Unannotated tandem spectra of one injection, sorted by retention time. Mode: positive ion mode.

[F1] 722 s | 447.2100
**15-100%** 391.1744, 353.2101, 430.4697
**0-15%** 429.4278, 392.1722, 431.2430, 354.2577

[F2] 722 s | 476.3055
**15-100%** 318.2416, 116.0539, 251.1418, 224.9930, 443.4822, 221.0739, 133.0876, 453.5225, 109.8724, 117.8572, 449.1891, 153.0362, 171.0749

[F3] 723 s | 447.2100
**15-100%** 391.1513, 353.1884, 430.3759
**0-15%** 429.3312, 431.1822, 392.2142, 354.1503

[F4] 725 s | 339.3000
**15-100%** 294.2444, 321.2880, 267.2323
**0-15%** 322.2231, 307.3040, 283.2508, 249.2579

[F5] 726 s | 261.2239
**15-100%** 243.1790
**0-15%** 163.0731, 149.0957, 135.0562, 177.0925, 161.0922, 173.1015, 187.1315, 121.1221, 233.1968, 147.0547, 159.0663

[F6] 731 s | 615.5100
**15-100%** 597.4171, 598.4896, 606.6929, 320.2220, 318.2717, 571.0667, 599.5612, 585.9176
**0-15%** 475.2480, 581.3064, 557.5634, 393.4692, 555.4906, 433.3814, 487.3632, 530.3588, 357.1129, 485.4782

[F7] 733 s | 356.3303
**15-100%** 338.2480, 339.2800, 296.2250, 310.2957, 324.1918, 321.2367, 268.0793, 299.8355, 340.3258
**0-15%** 266.2934, 280.2125, 347.2923, 270.3010, 175.1491, 285.2162, 336.0673, 252.1643, 295.2975

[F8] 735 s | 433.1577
**15-100%** 377.0766, 320.9873, 279.0635
**0-15%** 244.9417, 223.0010, 215.0789, 335.1324, 415.1537

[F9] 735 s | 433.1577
**15-100%** 377.0601, 320.9685, 433.1530, 279.0492, 244.9234
**0-15%** 223.0054, 215.1753, 335.1251

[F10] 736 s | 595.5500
**15-100%** 578.0639
**0-15%** 396.3129, 579.1428, 539.2712, 586.8851, 537.3446, 503.0901

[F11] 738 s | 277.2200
**15-100%** 259.2172, 221.1287, 165.1347, 241.1829, 231.1894, 179.1082, 260.2093, 149.1270, 207.1208, 249.2181, 135.1355, 163.1218, 161.0915
**0-15%** 175.1324, 235.2520, 217.2319, 121.1285, 151.1036

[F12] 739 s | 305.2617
**15-100%** 287.2447, 151.0883, 190.0080, 288.2006, 286.2275, 249.1188, 89.1242
**0-15%** 245.2204, 133.0957, 179.1030, 273.1374, 217.1055, 242.9511, 259.1700, 277.2027, 295.9577, 269.2362, 263.2430

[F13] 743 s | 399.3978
**15-100%** 200.1771, 299.1474, 381.2835
**0-15%** 199.0201, 255.1930

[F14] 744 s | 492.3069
**15-100%** 447.2098, 195.0377
**0-15%** 353.1901, 228.2346, 116.9696, 408.7691, 441.1032, 305.0158, 425.9866, 344.0797, 146.8419, 305.2751, 241.2374, 263.7489, 145.0052, 311.3152

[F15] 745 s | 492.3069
**15-100%** 195.0002, 447.1879
**0-15%** 475.3725, 474.3623, 492.3129, 432.2403, 436.1664

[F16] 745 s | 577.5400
**15-100%** 149.0247, 193.0506, 520.1319, 241.7737, 564.3431, 324.7831, 522.0639, 98.0212

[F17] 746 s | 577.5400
**15-100%** 559.4193, 519.1614, 560.3367, 568.8613, 561.1709, 501.4009, 545.2195, 520.3201, 280.1846, 541.7939, 309.1659
**0-15%** 451.3809, 535.3022, 505.5600, 528.5373, 192.0943, 500.5648, 447.4084

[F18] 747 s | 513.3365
**15-100%** 495.4732, 313.1848, 314.0855, 496.3645, 481.2409, 453.2830, 497.1774, 294.2538, 453.9486, 504.0691, 332.2534, 454.8349, 439.5047, 502.0202, 441.1823, 432.3761
**0-15%** 221.1724, 387.1978

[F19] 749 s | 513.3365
**15-100%** 495.4668, 314.1799, 496.5072, 313.1633, 453.2626, 468.3932
**0-15%** 322.9121, 450.3569, 432.3698, 455.3552, 422.2591, 504.7836, 497.4340, 215.2185, 481.2176, 464.4530, 486.2740, 248.1036

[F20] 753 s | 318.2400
**15-100%** 300.2178, 301.2379, 258.1828
**0-15%** 283.3365, 206.1526, 257.2192, 172.0179, 262.1950, 276.2690, 265.1722, 204.1834, 216.1025, 260.3151

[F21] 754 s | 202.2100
**15-100%** 202.0793, 202.2089
**0-15%** 201.2060, 202.1570, 202.1098, 202.1147, 202.0564, 202.1243

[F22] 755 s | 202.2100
**15-100%** 116.1109, 131.1529, 83.1076
**0-15%** 109.0835, 84.1107, 71.0617, 95.0579

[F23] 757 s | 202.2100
**15-100%** 88.1206, 116.1556, 131.1222, 183.1907, 159.0513
**0-15%** 70.0287, 145.1280, 158.0259, 198.1251, 97.1328, 111.0147

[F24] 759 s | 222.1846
**15-100%** 204.1801, 205.2481, 166.1012, 165.1909, 187.2245
**0-15%** 193.1176, 123.1197, 124.1406, 175.8553, 179.1570, 81.0904, 86.0338, 149.1742, 133.9612

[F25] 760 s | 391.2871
**15-100%** 149.0245, 391.2911, 373.2762
**0-15%** 259.2444, 297.1286, 355.2657, 109.1019, 167.0350, 95.0864, 345.2782, 177.1656, 163.1493

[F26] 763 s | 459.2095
**15-100%** 403.1045, 353.1694, 387.2351
**0-15%** 441.2529, 442.3283

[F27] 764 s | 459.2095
**15-100%** 403.1408, 353.1663, 387.2092
**0-15%** 441.3603, 442.4071, 403.8728, 347.1212

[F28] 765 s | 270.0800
**15-100%** 253.2158, 166.0330, 235.2143, 252.2668
**0-15%** 217.1594, 207.1853

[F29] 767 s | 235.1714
**15-100%** 179.0628, 217.1583
**0-15%** 192.9884, 207.1218, 175.1358

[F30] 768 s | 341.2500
**15-100%** 293.1475, 324.1776, 128.0388, 278.1996, 294.1883
**0-15%** 182.0484, 323.1895, 166.0950, 275.2277, 260.1453, 277.1713, 306.2298, 194.1484, 295.2009, 288.2202, 296.2804

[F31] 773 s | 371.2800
**15-100%** 195.0377, 245.1768, 299.2242, 227.1659, 281.2134
**0-15%** 329.0097, 116.9690, 310.9991, 353.2719, 181.1598, 268.9524, 163.1496

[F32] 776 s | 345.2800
**15-100%** 185.0970, 298.2512
**0-15%** 168.0396, 280.2666, 327.2157, 281.2442, 263.1666, 328.3014

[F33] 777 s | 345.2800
**15-100%** 185.0983, 298.2710
**0-15%** 168.0505, 327.2030, 281.1964, 280.2451, 263.1767, 328.3071, 296.2153

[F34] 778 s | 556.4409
**15-100%** 539.4597, 538.2867, 498.4514, 511.1635
**0-15%** 280.1503, 493.3688, 521.5669, 347.1608, 451.2565, 500.2989, 357.2148, 497.2411, 472.1525, 490.6934, 489.2407, 479.4957, 436.6894, 513.8806

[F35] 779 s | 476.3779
**15-100%** 200.2025, 420.1454
**0-15%** 419.1410, 375.1783, 221.1197

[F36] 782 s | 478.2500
**15-100%** 422.1299, 461.2591, 201.1891, 202.2528, 469.2845, 469.9766, 460.2920, 421.2717
**0-15%** 394.1268, 222.1695, 450.4606, 418.3135, 446.2285, 380.4630, 433.3482, 448.9562, 442.2977, 443.4868

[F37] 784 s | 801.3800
**15-100%** 749.9569, 783.8024, 219.2276, 740.9320, 697.6698, 784.4673, 431.2155, 345.1465, 517.3029, 654.9005, 724.4060, 259.1330, 698.4484, 603.2791, 775.4430
**0-15%** 638.3455, 241.0668, 706.6963

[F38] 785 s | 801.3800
**15-100%** 219.0772, 783.6890, 749.7548, 740.8655, 697.8440, 431.0447, 654.8807, 345.1429, 517.2160, 784.3682, 706.8109, 728.4805, 258.9963, 603.2593, 707.4528
**0-15%** 750.4696, 638.2946, 276.0141

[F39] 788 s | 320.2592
**15-100%** 303.2000, 302.2738
**0-15%** 208.1422, 211.0672, 156.0841, 285.2180, 161.0402, 288.1297, 257.1517, 199.1007, 184.1938, 249.1903, 215.2293, 152.1731, 260.1872, 310.8651, 220.1876, 262.0362

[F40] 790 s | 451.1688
**15-100%** 395.0899, 387.1867, 433.1125
**0-15%** 331.1193

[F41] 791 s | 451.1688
**15-100%** 395.1099, 387.1978, 433.1693
**0-15%** 331.1151, 395.7538

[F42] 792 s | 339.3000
**15-100%** 294.2161, 321.1958
**0-15%** 322.2567, 267.0984, 307.2078, 275.0323, 279.1343, 283.1722, 297.2426

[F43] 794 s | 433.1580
**15-100%** 377.0631, 321.0038, 279.0762, 433.1536
**0-15%** 322.9016, 223.0013, 244.9512, 416.3185, 215.1400, 335.1476

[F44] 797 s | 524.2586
**15-100%** 506.0622, 507.1801, 451.1348, 482.2266
**0-15%** 479.2528, 461.2812, 515.2831, 469.2104, 393.2554, 514.2289, 466.4089, 481.3621, 480.1457, 489.2654, 239.1681, 310.3117, 516.5619, 324.2339

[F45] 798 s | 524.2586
**15-100%** 451.2169, 507.2539, 506.3083, 469.1853, 482.2858
**0-15%** 481.2631, 492.2050, 479.3491, 516.4743, 515.7655, 466.5409, 461.2776, 488.4824, 353.2976, 489.5529, 362.8219, 279.2674, 465.5709

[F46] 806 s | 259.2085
**15-100%** 241.1581, 175.0354, 231.1879, 161.1454
**0-15%** 173.1322, 203.1660, 147.1882, 171.1641, 199.1717, 185.1068, 215.1589, 217.2087

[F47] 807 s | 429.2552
**15-100%** 98.9852, 359.0317, 208.9553, 149.0455
**0-15%** 383.2994, 411.2903, 341.0217, 395.2086, 298.1233, 330.7731, 171.9537, 126.1690, 129.8522

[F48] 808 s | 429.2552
**15-100%** 411.2881, 383.3236, 341.1074, 318.9577, 233.1927, 373.1244
**0-15%** 393.3821, 384.3640, 366.3205, 368.3276, 215.1967, 357.4378, 311.3382, 229.2261, 401.4315, 422.6767, 365.2093, 369.2892

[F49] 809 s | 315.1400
**15-100%** 315.1385, 175.0169, 231.0801
**0-15%** 259.0752, 229.0647, 241.0646

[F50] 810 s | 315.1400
**15-100%** 259.0610, 174.9742, 231.0488
**0-15%** 297.1916, 241.1400, 229.0864, 85.0883

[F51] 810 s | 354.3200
**15-100%** 318.2429
**0-15%** 103.0762

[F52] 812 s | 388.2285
**15-100%** 332.1367, 342.2535, 262.1905, 344.2699, 274.1908, 331.1324, 163.0770, 334.2161, 261.1868, 133.0869
**0-15%** 260.1737, 286.7105, 320.6562, 304.0370, 151.1032, 125.1243, 98.0455, 110.0689

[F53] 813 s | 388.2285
**15-100%** 344.2527, 371.2589, 343.1582, 342.2650, 262.1658, 332.2065, 370.2253, 316.2117
**0-15%** 163.1537, 352.3328, 261.2452, 353.2319, 331.2474, 329.3315, 325.3095, 260.2068, 278.3402

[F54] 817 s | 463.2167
**15-100%** 417.2857, 184.1346, 201.1609, 446.3704, 355.1955, 445.2772, 215.8598, 225.0315, 111.8628, 243.2909, 173.1342, 127.0253, 251.1790, 278.9589, 372.0690, 175.1488, 125.0524

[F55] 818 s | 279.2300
**15-100%** 261.2316, 243.2105, 165.1217, 262.2306
**0-15%** 163.1331, 233.2112, 147.1769, 244.2015, 181.1818, 109.1152, 151.1563, 123.1578, 149.1135, 223.1864, 209.1694, 95.1121, 137.1810

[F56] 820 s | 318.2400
**15-100%** 301.2054, 300.3257, 276.3445, 234.2658, 236.2907, 290.2193, 274.2758
**0-15%** 191.1817, 246.1515, 259.1938, 178.1382, 184.1932, 304.1624, 160.1452, 258.1292, 180.1878, 121.1208, 251.0134

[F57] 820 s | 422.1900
**15-100%** 324.3674, 159.7995, 257.7932, 142.8642, 410.6670, 246.1201, 259.9210, 252.9428

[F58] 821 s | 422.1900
**15-100%** 405.2036, 404.3071
**0-15%** 387.1747, 377.2953, 362.3687, 293.2184

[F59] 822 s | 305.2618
**15-100%** 287.2148, 288.2359, 151.0752, 270.1958
**0-15%** 259.1830, 179.1044, 243.2417, 269.2627, 277.2721, 132.9895, 273.0862, 219.1960, 89.0784, 233.2305, 245.1512, 242.2766, 286.3576, 247.1793

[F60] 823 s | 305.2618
**15-100%** 287.0936, 151.0255, 288.2441
**0-15%** 179.1175, 245.1966, 270.2687, 269.1809, 277.1301, 249.1401, 89.1074, 161.1387, 133.1302, 231.1009, 259.1783, 243.2186, 207.2230

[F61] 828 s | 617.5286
**15-100%** 600.3174, 599.3509, 320.1636, 601.4529, 573.5010, 581.3245, 608.5377, 582.4937
**0-15%** 586.3132, 491.4818, 553.1252, 558.3125, 554.2950, 571.4733, 292.1117, 576.3502, 467.4296, 453.1087

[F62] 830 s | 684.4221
**15-100%** 405.1120, 429.0813
**0-15%** 387.2083, 349.0569, 369.1964, 355.0638, 666.2854

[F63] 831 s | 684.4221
**15-100%** 405.1401, 429.0435, 387.1671, 349.1195
**0-15%** 369.2545, 684.4178, 666.5068, 292.2728, 648.5078, 355.0760

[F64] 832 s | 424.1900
**15-100%** 407.1935, 101.0602, 109.0710, 153.1716, 152.9838, 330.4005, 413.1335, 300.0387, 420.0963

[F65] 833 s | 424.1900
**15-100%** 407.2662, 406.2793, 369.4200
**0-15%** 392.2080, 379.2933, 302.2581, 217.1684, 352.3199, 296.1999, 297.3151, 378.3978, 350.1617, 325.2985, 408.1836, 404.2901, 199.2320

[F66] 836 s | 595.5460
**15-100%** 578.3436, 577.4304, 502.0541, 396.2628, 565.4135, 298.0342, 560.2615, 310.2230, 417.4132, 553.7689, 538.4415, 508.5596, 505.7612, 542.3920, 550.3323, 503.2915, 535.4590, 567.1653

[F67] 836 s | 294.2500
**15-100%** 277.1856, 276.2186, 170.0878, 259.2001
**0-15%** 210.1525, 241.1528, 234.1781, 224.1633

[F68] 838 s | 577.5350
**15-100%** 559.4756, 560.5623, 545.2985, 568.7749, 542.6376
**0-15%** 521.3373, 505.7164, 566.5119, 533.3765, 445.4760, 277.3059, 468.1290, 518.5800, 405.3970, 265.3141, 495.1798, 411.1425, 522.5573

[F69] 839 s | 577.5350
**15-100%** 559.4363, 560.3420, 545.3674, 532.2147
**0-15%** 497.9003, 517.3620, 569.1384, 544.2754, 542.5834, 425.4408, 550.4316, 414.4563, 429.2774, 481.2059, 471.2699, 546.5172, 449.4276, 553.3582

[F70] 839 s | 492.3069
**15-100%** 394.0931, 450.1556, 393.0915, 195.0379, 337.0278, 447.2095
**0-15%** 338.0301, 260.9937, 228.2308, 374.4391, 345.7911, 135.9750, 253.3019, 360.3781

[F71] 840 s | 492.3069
**15-100%** 194.9360, 450.1475, 483.7606, 474.3159, 394.1231, 447.1991, 449.1503, 475.3815
**0-15%** 393.0896, 436.2169, 484.4292, 432.2496, 435.1717

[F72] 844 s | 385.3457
**15-100%** 280.2100, 367.2185, 313.1747
**0-15%** 368.2521, 280.9427, 88.0900, 329.1625, 339.2764

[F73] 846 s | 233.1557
**15-100%** 215.2397, 205.1165, 149.1832
**0-15%** 177.1357, 125.1167, 135.1404, 175.1947, 173.0971, 201.2207, 187.1511, 216.1331, 171.1546, 107.0435

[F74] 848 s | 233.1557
**15-100%** 215.1852, 205.2014, 191.0800, 135.1030, 177.2005, 187.0578, 149.1564, 137.0663
**0-15%** 109.1396, 147.0903, 175.1951, 125.1575, 151.1127, 123.1642, 197.0189, 95.0759, 159.1296, 171.0210

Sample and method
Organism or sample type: Mus musculus
Mass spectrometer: LTQ Orbitrap Velos
Preparation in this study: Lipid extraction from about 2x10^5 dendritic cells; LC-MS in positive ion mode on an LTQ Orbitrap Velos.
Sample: treatment: untreated; method: lipidomics, positive mode, LTQ Orbitrap Velos; material: dendritic cells; time: 0 h
Title: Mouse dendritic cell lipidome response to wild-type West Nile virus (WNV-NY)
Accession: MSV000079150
